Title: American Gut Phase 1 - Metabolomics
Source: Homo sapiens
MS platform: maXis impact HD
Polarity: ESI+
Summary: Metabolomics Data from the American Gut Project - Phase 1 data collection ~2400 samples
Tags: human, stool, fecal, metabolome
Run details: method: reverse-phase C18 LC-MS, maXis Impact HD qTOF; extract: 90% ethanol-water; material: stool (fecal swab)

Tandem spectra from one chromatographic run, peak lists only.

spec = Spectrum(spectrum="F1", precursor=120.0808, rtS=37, masses=[78.9825, 120.0796], heights=[15, 100])

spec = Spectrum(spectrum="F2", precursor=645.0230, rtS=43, masses=[238.0164, 257.9276, 316.1263, 318.9504, 348.1000, 350.9443, 379.2548, 435.7438, 451.4918, 459.0432, 481.9709, 534.8658, 604.0338, 629.2868, 642.1920, 645.0232], heights=[76, 76, 100, 43, 59, 62, 81, 70, 95, 51, 62, 62, 46, 73, 57, 97])

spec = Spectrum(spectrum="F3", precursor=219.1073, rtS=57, masses=[90.0545, 100.0752, 101.0011, 105.0344, 112.9893, 113.9611, 130.0517, 131.0074, 137.0957, 146.0935, 147.0921, 149.0390, 176.9335, 178.1266, 180.1003, 185.0288, 191.0072, 195.0190, 195.9362, 202.9365, 209.0381, 217.0746, 217.1039, 219.1098], heights=[25, 7, 10, 8, 5, 9, 10, 7, 6, 8, 6, 7, 5, 9, 10, 7, 8, 10, 13, 9, 7, 16, 100, 51])

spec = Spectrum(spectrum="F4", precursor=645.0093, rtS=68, masses=[243.0117, 316.8295, 321.1922, 403.0249, 443.8317, 470.7988, 478.4715, 483.1163, 499.8135, 503.8149, 532.2614, 537.9947, 539.0746, 557.8812, 622.0307, 624.4275, 626.2675, 641.4882, 645.0140], heights=[30, 21, 33, 16, 19, 26, 28, 32, 20, 17, 23, 21, 17, 23, 17, 23, 21, 18, 100])

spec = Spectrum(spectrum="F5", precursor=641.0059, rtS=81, masses=[244.9716, 274.9358, 323.8928, 329.8332, 331.9263, 369.9765, 374.8607, 436.8874, 473.0315, 476.4997, 504.4131, 514.8386, 534.8875, 537.9697, 592.3953, 597.2422, 601.1013, 602.0208, 621.9893, 639.1125], heights=[58, 75, 61, 72, 64, 47, 58, 58, 81, 100, 86, 58, 44, 67, 75, 58, 86, 44, 44, 61])

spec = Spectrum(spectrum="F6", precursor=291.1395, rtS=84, masses=[115.9598, 133.9657, 184.8656, 185.1646, 188.9247, 213.0672, 229.2136, 255.9340, 264.0844, 271.1758, 291.1375], heights=[6, 5, 15, 5, 6, 12, 6, 6, 8, 10, 100])

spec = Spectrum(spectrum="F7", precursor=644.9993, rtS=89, masses=[266.8519, 273.0629, 394.8006, 402.9701, 416.1754, 444.9919, 474.2999, 481.3156, 519.4642, 533.7095, 566.6281, 581.0155, 585.1142, 599.9861, 604.0921, 641.4684], heights=[48, 54, 37, 43, 35, 35, 43, 43, 100, 35, 43, 54, 35, 52, 59, 48])

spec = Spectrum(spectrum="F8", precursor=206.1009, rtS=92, masses=[118.0644, 121.9713, 138.9581, 142.0641, 143.0722, 144.0621, 144.0819, 145.0925, 146.0601, 147.0617, 159.0886, 163.0801, 166.9453, 170.0640, 188.0712, 189.0733, 190.0823, 199.9100, 206.1039], heights=[15, 4, 5, 4, 5, 5, 4, 4, 47, 5, 6, 5, 5, 7, 100, 8, 3, 4, 6])

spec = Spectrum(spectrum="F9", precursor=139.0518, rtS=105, masses=[91.0234, 95.0501, 100.0271, 113.0309, 117.9667, 125.9697, 126.0442, 139.0520], heights=[13, 15, 11, 7, 9, 10, 28, 100])

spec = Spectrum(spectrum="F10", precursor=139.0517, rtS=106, masses=[97.9677, 98.0225, 98.9754, 113.0418, 116.9825, 117.0371, 119.0002, 125.9582, 126.0458, 135.0469, 139.0511], heights=[6, 6, 4, 9, 6, 15, 4, 5, 10, 13, 100])

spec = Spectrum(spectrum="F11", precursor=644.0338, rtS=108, masses=[234.9202, 245.0765, 287.9131, 289.9147, 296.9343, 350.8403, 355.9734, 364.9773, 380.7953, 382.3155, 409.1049, 425.1864, 452.0623, 478.5343, 491.6812, 493.0001, 501.7400, 515.1002, 530.1843, 576.7876, 585.0178, 602.0224, 623.0275, 640.9933, 641.1382, 642.0084], heights=[17, 21, 23, 16, 16, 25, 21, 17, 15, 29, 24, 21, 21, 25, 21, 21, 21, 18, 15, 21, 22, 29, 17, 100, 20, 29])

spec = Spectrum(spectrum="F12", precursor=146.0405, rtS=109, masses=[89.0596, 90.9475, 104.0445, 113.0366, 116.9622, 117.0414, 126.0443, 127.0733, 129.0322, 134.0286, 142.0135, 143.0414, 146.0406], heights=[11, 9, 7, 9, 8, 10, 20, 9, 16, 22, 11, 13, 100])

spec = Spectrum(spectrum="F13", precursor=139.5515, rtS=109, masses=[80.9462, 97.9902, 113.0366, 117.0387, 117.9646, 119.0007, 122.0371, 124.9916, 126.0443, 127.0492], heights=[21, 31, 100, 83, 34, 33, 18, 26, 89, 27])

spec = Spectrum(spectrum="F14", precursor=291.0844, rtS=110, masses=[128.9855, 151.0164, 177.0483, 181.0376, 186.0916, 188.9199, 190.0086, 199.0539, 203.0585, 204.9986, 207.0527, 217.0802, 221.0114, 221.0766, 222.0101, 232.0671, 244.1593, 247.0860, 248.0876, 249.0323, 251.0712, 262.8980, 265.0974, 266.9926, 272.8617, 286.9991, 289.0893, 291.0816], heights=[8, 7, 5, 7, 6, 5, 5, 6, 9, 5, 7, 7, 5, 8, 7, 7, 7, 7, 10, 5, 5, 8, 8, 7, 6, 6, 100, 75])

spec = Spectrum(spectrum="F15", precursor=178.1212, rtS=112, masses=[76.9249, 91.0114, 118.9201, 119.0508, 131.0031, 136.9297, 149.0098, 155.9767, 158.0790, 167.0220, 178.1234], heights=[7, 11, 7, 13, 5, 15, 5, 8, 6, 6, 100])

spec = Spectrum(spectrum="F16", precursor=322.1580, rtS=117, masses=[98.1018, 124.9906, 154.0645, 171.1420, 173.0540, 183.1001, 186.9832, 199.0721, 205.0191, 225.8193, 228.9800, 262.8354, 269.1184, 275.1560, 277.0960, 278.8517, 301.9235, 303.1425, 303.8872, 304.1413, 305.1405, 322.1553], heights=[8, 6, 7, 9, 7, 8, 4, 7, 4, 6, 7, 6, 6, 6, 16, 6, 6, 100, 11, 20, 5, 22])

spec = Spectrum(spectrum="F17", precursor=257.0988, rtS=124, masses=[88.0771, 98.9211, 111.0031, 178.9975, 193.0301, 212.0331, 217.0389, 239.1492, 240.0624, 243.0482, 247.1046, 251.0211, 252.9588, 257.0991], heights=[9, 8, 10, 6, 11, 7, 7, 7, 7, 6, 9, 7, 5, 100])

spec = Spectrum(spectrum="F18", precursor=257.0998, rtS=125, masses=[84.0795, 99.9836, 142.9548, 148.0584, 181.0464, 183.0056, 189.1194, 191.0272, 195.1166, 219.1431, 221.0414, 235.0556, 238.1027, 241.1058, 252.8869, 257.0992], heights=[8, 6, 7, 5, 7, 6, 6, 5, 7, 8, 6, 8, 4, 7, 6, 100])

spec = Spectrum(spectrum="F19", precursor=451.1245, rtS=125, masses=[93.0646, 113.9623, 127.1106, 127.9828, 152.0798, 157.1183, 192.9946, 195.0584, 208.9584, 213.0631, 235.8974, 258.8864, 271.1433, 295.7604, 307.0835, 331.1678, 335.1110, 337.3094, 345.1129, 347.1161, 360.0547, 376.4075, 383.0021, 385.1833, 388.8630, 394.8257, 449.0946, 451.1222], heights=[6, 7, 6, 12, 9, 7, 5, 8, 6, 11, 8, 8, 5, 5, 7, 8, 6, 7, 9, 6, 5, 5, 5, 5, 5, 7, 6, 100])

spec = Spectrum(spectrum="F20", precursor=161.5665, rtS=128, masses=[100.9646, 117.0407, 126.0466, 137.9580, 139.0517, 139.8399, 139.9846, 140.0503, 145.0167, 148.0551, 150.8436, 159.8034], heights=[7, 17, 59, 4, 100, 5, 4, 7, 17, 41, 6, 4])

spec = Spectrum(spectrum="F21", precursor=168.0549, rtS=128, masses=[84.9595, 86.9555, 87.0412, 100.9913, 114.9709, 125.9884, 126.0456, 130.0472, 135.0493, 138.0291, 139.0535, 143.9973, 145.0196, 146.0431, 149.0211, 154.0534, 159.0362, 168.0541], heights=[16, 5, 3, 4, 3, 7, 32, 4, 7, 2, 25, 3, 4, 5, 3, 3, 3, 100])

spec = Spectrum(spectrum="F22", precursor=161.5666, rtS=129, masses=[100.9886, 104.0292, 113.0360, 117.0383, 119.0014, 122.0400, 124.9927, 125.0326, 126.0446, 127.0424, 137.9541, 139.0513, 140.0555, 141.9607, 145.0175, 148.0572], heights=[35, 20, 10, 17, 12, 9, 11, 5, 64, 11, 7, 100, 25, 13, 64, 46])

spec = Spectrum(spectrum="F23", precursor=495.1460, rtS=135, masses=[93.0719, 132.9656, 133.0848, 143.0563, 183.0654, 187.0958, 215.0103, 233.0170, 235.9834, 265.8722, 278.8969, 289.0805, 340.8885, 343.1401, 347.0446, 363.0910, 365.1062, 375.2017, 376.2010, 413.1506, 425.0161, 429.6904, 440.5164, 465.7035, 469.0132, 478.8338, 493.2412, 495.1461], heights=[10, 9, 11, 12, 8, 9, 8, 10, 11, 8, 8, 8, 11, 8, 15, 8, 9, 16, 16, 10, 9, 15, 13, 8, 8, 11, 9, 100])

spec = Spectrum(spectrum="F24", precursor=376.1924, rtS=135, masses=[127.0748, 147.1152, 181.1425, 192.8848, 216.1110, 232.0874, 232.9604, 259.1164, 261.1267, 308.0009, 311.8447, 317.0615, 319.1325, 331.1729, 339.1982, 349.9180, 353.8473, 357.2073, 358.1902, 370.9416, 374.1028, 376.1930], heights=[28, 14, 17, 16, 19, 15, 16, 13, 13, 24, 12, 13, 11, 17, 14, 17, 26, 72, 14, 16, 15, 100])

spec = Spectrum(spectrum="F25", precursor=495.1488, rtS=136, masses=[116.0680, 123.0779, 125.0059, 130.0551, 142.9449, 153.0863, 234.0757, 239.1048, 283.1120, 293.1609, 305.1557, 331.1735, 334.6592, 339.8485, 365.0231, 371.1601, 406.0798, 409.1022, 411.0562, 417.1991, 461.7899, 477.2962, 481.4767, 492.1321, 493.1300, 493.1601, 493.2310, 495.1461], heights=[3, 2, 4, 2, 4, 3, 2, 2, 2, 3, 3, 3, 4, 3, 3, 2, 3, 3, 2, 3, 4, 3, 3, 5, 5, 3, 6, 100])

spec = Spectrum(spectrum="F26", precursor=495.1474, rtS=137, masses=[110.0547, 133.0646, 142.9423, 145.0184, 156.1024, 158.1068, 195.0945, 235.9012, 239.0913, 257.1005, 289.1222, 291.8783, 352.0273, 358.9329, 359.1265, 375.1980, 376.1960, 383.1647, 399.0581, 401.4420, 410.0732, 419.4520, 437.1690, 461.9597, 480.1937, 493.2024, 493.2267, 495.1466], heights=[3, 4, 3, 4, 3, 3, 3, 3, 3, 3, 3, 4, 3, 3, 3, 10, 7, 4, 3, 3, 3, 3, 3, 5, 4, 3, 4, 100])

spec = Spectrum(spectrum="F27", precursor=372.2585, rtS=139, masses=[89.0583, 103.0816, 133.0873, 134.0849, 158.9029, 163.0993, 177.1131, 226.0769, 233.1422, 235.1224, 236.2111, 265.1073, 271.9956, 297.9884, 301.1238, 327.1277, 327.1999, 328.2033, 336.0937, 337.1347, 337.1694, 339.9954, 349.0088, 353.1581, 353.9576, 369.9992, 370.1636, 372.2606], heights=[16, 14, 11, 11, 9, 8, 11, 9, 8, 7, 9, 8, 9, 9, 9, 8, 100, 32, 9, 7, 10, 8, 7, 8, 8, 8, 9, 45])

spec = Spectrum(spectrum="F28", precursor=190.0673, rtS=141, masses=[109.0324, 114.9675, 117.0422, 126.0403, 127.0724, 128.9577, 131.0421, 134.0666, 139.0533, 144.0463, 146.0604, 148.0625, 159.0329, 161.0235, 161.0648, 163.0291, 163.9485, 165.9802, 168.0527, 179.0014, 190.0681], heights=[3, 4, 4, 6, 3, 4, 4, 3, 14, 6, 6, 3, 3, 6, 32, 3, 4, 3, 23, 3, 100])

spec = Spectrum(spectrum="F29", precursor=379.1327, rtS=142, masses=[190.0468, 203.0543, 233.0695, 247.0843, 261.1317, 265.0965, 272.1900, 277.0938, 283.1611, 319.1366, 320.1325, 321.1173, 331.1313, 346.9432, 377.1417, 379.1337], heights=[2, 2, 3, 4, 4, 2, 3, 4, 2, 16, 4, 3, 3, 2, 100, 62])

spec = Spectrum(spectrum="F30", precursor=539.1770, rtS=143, masses=[130.0833, 169.0582, 219.0670, 241.0726, 266.0382, 281.0699, 285.1284, 304.0371, 305.1639, 311.0087, 314.1913, 342.1088, 347.0002, 371.1560, 378.0723, 380.9966, 398.0302, 405.9636, 419.2233, 420.2263, 428.0115, 437.2392, 459.1989, 471.1117, 486.0739, 536.2182, 537.1616, 539.1745], heights=[3, 3, 2, 2, 3, 2, 3, 2, 2, 4, 4, 2, 4, 3, 2, 2, 3, 3, 12, 9, 3, 4, 3, 2, 3, 3, 3, 100])

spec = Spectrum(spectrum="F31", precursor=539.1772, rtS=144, masses=[111.1152, 169.9611, 195.0667, 208.0346, 216.1119, 233.0645, 309.1326, 310.0159, 325.1139, 335.0801, 342.8558, 365.0414, 375.1756, 388.8466, 408.6635, 417.6919, 419.2287, 419.3515, 420.2332, 439.2471, 441.9247, 459.2779, 473.7482, 479.8371, 511.0124, 514.6779, 537.1992, 539.1740], heights=[2, 2, 4, 2, 2, 2, 2, 4, 2, 2, 2, 3, 2, 3, 3, 2, 12, 3, 3, 5, 2, 2, 5, 2, 2, 2, 3, 100])

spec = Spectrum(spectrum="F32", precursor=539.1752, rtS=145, masses=[131.9974, 143.0615, 147.0662, 177.0308, 211.0312, 221.0735, 259.0530, 267.9484, 289.2445, 342.9418, 348.1469, 349.0020, 378.9482, 397.0074, 419.2263, 420.2357, 421.0972, 423.2121, 427.0626, 454.0843, 457.5024, 459.2217, 494.1715, 495.8176, 502.9509, 529.1396, 537.1445, 539.1772], heights=[4, 6, 5, 5, 4, 4, 5, 4, 4, 3, 4, 4, 4, 5, 20, 10, 5, 4, 5, 8, 8, 5, 3, 4, 4, 4, 7, 100])

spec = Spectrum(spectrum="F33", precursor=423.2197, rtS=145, masses=[89.0578, 131.0019, 178.9884, 185.0363, 188.9801, 195.9254, 216.2464, 256.9469, 261.0601, 277.0081, 279.0376, 301.7086, 313.0149, 320.1571, 328.3286, 351.8873, 359.1145, 375.9320, 376.1570, 377.1153, 378.1417, 398.9671, 405.1405, 405.1729, 420.3845, 421.1676, 421.2445, 423.2211], heights=[1, 1, 1, 2, 1, 1, 1, 1, 1, 1, 1, 1, 2, 1, 2, 1, 1, 1, 1, 1, 1, 1, 1, 1, 1, 10, 1, 100])

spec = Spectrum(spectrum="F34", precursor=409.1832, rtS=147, masses=[363.1629, 407.1884, 409.1824], heights=[3, 100, 74])

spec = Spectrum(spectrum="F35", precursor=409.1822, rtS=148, masses=[349.1826, 407.1354, 407.1884, 409.1829], heights=[4, 2, 89, 100])

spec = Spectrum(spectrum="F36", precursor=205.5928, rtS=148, masses=[95.0862, 102.0542, 113.0374, 117.1349, 126.0456, 129.0291, 130.0464, 139.0530, 145.0178, 146.0192, 147.0197, 148.0601, 152.0585, 159.0343, 161.0650, 162.0661, 163.0284, 164.0353, 171.0338, 174.0677, 175.8017, 177.0915, 181.0390, 183.0782, 184.0759, 187.1290, 188.9538, 189.0439], heights=[3, 3, 3, 3, 11, 3, 4, 20, 20, 4, 2, 4, 4, 3, 40, 7, 10, 3, 5, 3, 4, 3, 7, 100, 3, 4, 3, 15])

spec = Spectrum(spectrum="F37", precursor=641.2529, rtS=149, masses=[89.0596, 133.0854, 156.0114, 177.1121, 221.1400, 265.1655, 271.0310, 272.0328, 327.2005, 371.2271, 372.2305, 373.2315], heights=[17, 22, 12, 10, 3, 3, 15, 2, 3, 100, 18, 2])

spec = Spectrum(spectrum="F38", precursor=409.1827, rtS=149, masses=[349.1829, 350.1864, 407.1887, 409.1857], heights=[11, 3, 100, 16])

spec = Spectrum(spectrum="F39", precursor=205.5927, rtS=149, masses=[89.0591, 100.9965, 103.9214, 108.0439, 113.9628, 126.0445, 136.9522, 139.0518, 140.0519, 143.0555, 145.0169, 148.0522, 149.0115, 156.0079, 160.0585, 160.8265, 161.0645, 163.0100, 163.0253, 173.0048, 177.0450, 183.0773, 184.0814, 185.0789, 189.0034, 189.0421, 193.0237, 204.0754], heights=[5, 4, 5, 7, 4, 7, 3, 30, 4, 5, 23, 4, 4, 4, 4, 7, 46, 6, 14, 4, 3, 100, 4, 4, 6, 20, 3, 4])

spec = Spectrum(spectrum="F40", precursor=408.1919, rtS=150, masses=[349.1831, 350.1850, 408.1919], heights=[61, 7, 100])

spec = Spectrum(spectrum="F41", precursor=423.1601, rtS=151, masses=[81.0690, 156.0087, 233.0656, 245.0742, 249.2238, 260.8721, 272.0003, 277.0963, 343.1580, 350.0497, 363.1600, 365.1519, 365.2029, 369.4377, 374.0980, 376.0060, 421.1662, 421.2276, 423.1583], heights=[2, 2, 3, 3, 2, 3, 2, 3, 2, 2, 14, 4, 3, 2, 2, 2, 100, 2, 76])

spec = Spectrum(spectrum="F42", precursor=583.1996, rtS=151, masses=[133.0849, 178.0911, 182.9407, 213.9817, 241.0413, 298.1710, 311.1721, 315.0540, 393.1952, 401.0996, 405.7841, 418.2217, 419.1771, 436.4936, 439.9289, 463.2543, 469.9495, 472.9020, 481.2530, 483.2686, 492.2530, 496.1380, 503.1290, 505.2596, 559.3674, 561.0076, 581.1598, 583.2016], heights=[4, 3, 4, 3, 4, 5, 5, 6, 3, 3, 3, 4, 3, 4, 3, 11, 3, 3, 3, 3, 4, 3, 5, 4, 4, 4, 4, 100])

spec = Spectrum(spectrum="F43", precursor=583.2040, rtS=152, masses=[199.0888, 231.0486, 234.9047, 237.0701, 245.1154, 265.1078, 281.1434, 287.1484, 288.9739, 302.0507, 331.9796, 363.1865, 368.8916, 404.1003, 428.4012, 431.0901, 448.7335, 461.0966, 463.2506, 464.2463, 480.8755, 502.3068, 528.0104, 540.5178, 563.1972, 567.2595, 568.2173, 583.2006], heights=[6, 8, 7, 6, 7, 6, 6, 6, 7, 6, 7, 7, 7, 7, 6, 7, 7, 6, 17, 6, 6, 10, 7, 7, 7, 11, 7, 100])

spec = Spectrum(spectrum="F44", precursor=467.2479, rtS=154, masses=[111.0666, 145.1019, 225.0449, 233.0375, 240.8378, 241.1172, 250.8612, 251.0157, 257.1609, 273.1044, 278.9152, 287.8267, 288.1682, 309.0976, 318.0690, 326.1028, 335.1682, 360.0528, 391.1854, 392.0602, 399.0728, 400.9978, 409.1479, 422.1852, 460.8434, 465.1925, 465.2397, 467.2462], heights=[5, 5, 6, 7, 4, 6, 4, 6, 5, 7, 5, 9, 6, 7, 5, 6, 5, 7, 6, 4, 5, 5, 7, 7, 5, 46, 10, 100])

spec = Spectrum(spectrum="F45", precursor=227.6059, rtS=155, masses=[89.0581, 117.0364, 119.0014, 126.0467, 138.0441, 139.0519, 143.0024, 144.0085, 145.0167, 148.0551, 161.0639, 163.0273, 163.9429, 174.0799, 180.1093, 181.0370, 181.9475, 183.0781, 184.0817, 187.0248, 189.0428, 190.0472, 196.0845, 205.0907, 206.0884, 207.0522, 209.0482, 225.0662], heights=[8, 5, 6, 8, 7, 48, 6, 5, 35, 6, 61, 36, 8, 6, 8, 13, 5, 78, 8, 14, 42, 8, 12, 100, 7, 53, 5, 6])

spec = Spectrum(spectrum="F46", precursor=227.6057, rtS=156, masses=[89.0592, 100.9918, 119.0015, 124.9904, 126.0475, 139.0533, 143.0008, 145.0160, 148.0597, 152.0584, 161.0654, 163.0285, 174.0707, 181.0391, 183.0786, 185.0741, 189.0438, 190.0481, 196.0838, 205.0376, 205.0910, 206.0943, 207.0526], heights=[5, 6, 3, 4, 5, 17, 4, 15, 5, 6, 50, 22, 8, 9, 52, 4, 25, 3, 7, 4, 100, 4, 30])

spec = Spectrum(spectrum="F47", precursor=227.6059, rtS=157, masses=[91.0270, 100.9885, 108.0347, 120.0664, 121.1028, 135.9828, 138.0501, 139.0519, 145.0166, 161.0649, 163.0292, 163.0598, 163.9363, 171.0376, 177.0597, 179.0299, 181.0370, 182.0755, 183.0786, 189.0411, 204.9657, 205.0908, 206.0894, 207.0565, 207.0860, 210.0945, 221.0701, 226.1039], heights=[6, 13, 5, 9, 9, 8, 5, 25, 53, 56, 37, 5, 9, 7, 7, 6, 7, 6, 61, 29, 7, 100, 6, 54, 11, 7, 8, 6])

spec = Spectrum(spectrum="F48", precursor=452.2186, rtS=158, masses=[393.2100, 394.2135, 395.2124, 452.2178], heights=[59, 8, 2, 100])

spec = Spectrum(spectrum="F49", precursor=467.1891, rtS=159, masses=[163.0289, 177.0596, 277.0949, 349.1812, 370.4531, 407.0386, 407.1906, 465.1937, 467.1857], heights=[3, 2, 4, 4, 2, 2, 12, 100, 49])

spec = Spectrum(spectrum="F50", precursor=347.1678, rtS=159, masses=[117.0732, 163.0819, 235.0657, 242.1164, 254.0547, 265.0767, 267.1141, 270.0882, 287.1353, 298.1254, 300.0566, 301.0134, 304.0710, 313.1264, 321.2444, 322.9501, 331.1743, 345.1497, 345.1978, 347.1672], heights=[3, 3, 2, 2, 3, 3, 2, 2, 3, 4, 3, 3, 3, 2, 4, 3, 3, 13, 3, 100])

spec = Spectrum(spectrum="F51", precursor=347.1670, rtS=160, masses=[105.0717, 107.0858, 128.0607, 129.0676, 135.0212, 136.1173, 146.0614, 147.1191, 161.0534, 161.1307, 165.0566, 173.1358, 177.1081, 186.0681, 189.9874, 197.0401, 197.0863, 200.1003, 222.0957, 249.1092, 286.1614, 299.0469, 304.1426, 309.0552, 319.1227, 339.3867, 345.1564, 347.1620], heights=[10, 8, 7, 9, 15, 11, 7, 9, 7, 8, 6, 6, 7, 7, 6, 9, 6, 7, 6, 6, 7, 10, 11, 7, 7, 7, 14, 100])
